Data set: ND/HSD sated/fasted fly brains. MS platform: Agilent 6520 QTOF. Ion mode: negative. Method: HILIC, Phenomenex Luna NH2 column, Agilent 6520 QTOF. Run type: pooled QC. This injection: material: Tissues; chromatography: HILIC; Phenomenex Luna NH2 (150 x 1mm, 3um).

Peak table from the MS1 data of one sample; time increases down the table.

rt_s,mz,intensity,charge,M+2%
1414,272.881,1.8e3,-,-
1414,212.913,1.6e3,-,-
1414,537.799,8.2e2,-,-
1415,114.926,1.7e3,-,-
1415,332.891,8.3e2,-,-
1415,313.897,7.5e2,-,-
1416,255.233,9.7e2,-,-
1416,392.864,7.7e2,-,-
1417,196.909,1.6e3,-,-
1417,354.854,1.6e3,-,-
1417,554.814,9.1e2,-,-
1418,596.807,1.3e3,-,-
1418,734.774,9.0e2,-,-
1419,560.809,8.2e2,-,-
1419,275.881,8.0e2,-,-
1419,502.840,7.6e2,-,-
1421,431.834,8.0e2,-,-
1421,838.745,7.4e2,-,-
1422,195.938,8.8e2,-,-
1422,478.834,8.6e2,-,-
1422,141.017,7.4e2,-,-
1423,176.975,9.5e2,-,-
1424,596.813,1.0e3,-,-
1425,236.911,8.8e2,-,-
1426,176.930,2.0e3,-,-
1426,287.913,9.0e2,-,-
1426,516.811,7.5e2,-,-
1427,212.918,1.1e3,-,-
1427,208.069,8.9e2,-,-
1427,296.881,7.3e2,-,-
1428,233.044,1.0e3,-,-
1428,143.107,8.4e2,-,-
1428,248.972,7.6e2,-,-
1428,211.921,7.3e2,-,-
1429,276.929,8.0e2,-,-
1429,622.822,8.0e2,-,-
1431,175.954,7.7e2,-,-
1431,332.885,7.5e2,-,-
1432,399.862,1.3e3,-,-
1432,313.898,9.9e2,-,-
1433,655.789,9.4e2,-,-
1434,413.855,1.4e3,-,-
1434,198.956,9.2e2,-,-
1434,379.908,8.5e2,-,-
1434,312.978,7.6e2,-,-
1435,380.905,1.7e3,-,-
1435,358.877,1.6e3,-,-
1435,314.894,1.3e3,-,-
1436,442.014,1.3e3,1,-
1436,276.931,8.2e2,-,-
1437,254.907,1.7e3,-,-
1437,330.901,1.6e3,-,-
1437,176.980,1.1e3,-,-
1437,621.823,7.3e2,-,-
1438,212.913,1.3e3,-,-
1438,560.803,9.9e2,-,-
1438,392.858,7.4e2,-,-
1439,371.868,1.4e3,-,-
1439,216.917,8.8e2,-,-
1439,306.076,8.3e2,-,-
1441,996.011,1.3e3,-,-
1442,957.966,1.4e3,-,-
1442,235.918,1.0e3,-,-
1442,655.797,9.1e2,-,-
1442,330.847,8.6e2,-,-
1443,442.869,1.4e3,-,-
1444,94.981,1.1e3,-,-
1444,276.883,9.3e2,-,-
1445,350.851,8.4e2,-,-
1445,478.836,8.3e2,-,-
1445,317.889,7.6e2,-,-
1445,334.873,7.3e2,-,-
1446,413.875,1.3e3,-,-
1446,276.925,8.8e2,-,-
1447,427.007,1.2e3,-,-
1447,134.975,1.1e3,-,-
1448,427.004,1.7e3,-,-
1448,374.858,1.2e3,-,-
1449,520.846,1.3e3,-,-
1449,408.877,7.3e2,-,-
1450,595.792,1.0e3,-,-
1450,400.861,8.2e2,-,-
1450,176.975,8.2e2,-,-
1451,196.906,1.5e3,-,-
1451,254.956,1.4e3,-,-
1451,343.995,1.1e3,-,-
1453,177.038,8.1e2,-,-
1454,254.905,1.8e3,-,-
1454,502.834,9.0e2,-,-
1454,276.878,8.4e2,-,-
1455,260.919,1.7e3,-,-
1455,332.886,8.7e2,-,-
1456,176.979,1.1e3,-,-
1456,516.808,8.3e2,-,-
1456,392.853,7.6e2,-,-
1458,276.929,9.3e2,-,-
1459,191.019,7.4e2,-,-
1460,682.790,1.1e3,-,-
1460,295.886,9.2e2,-,-
1460,356.847,8.1e2,-,-
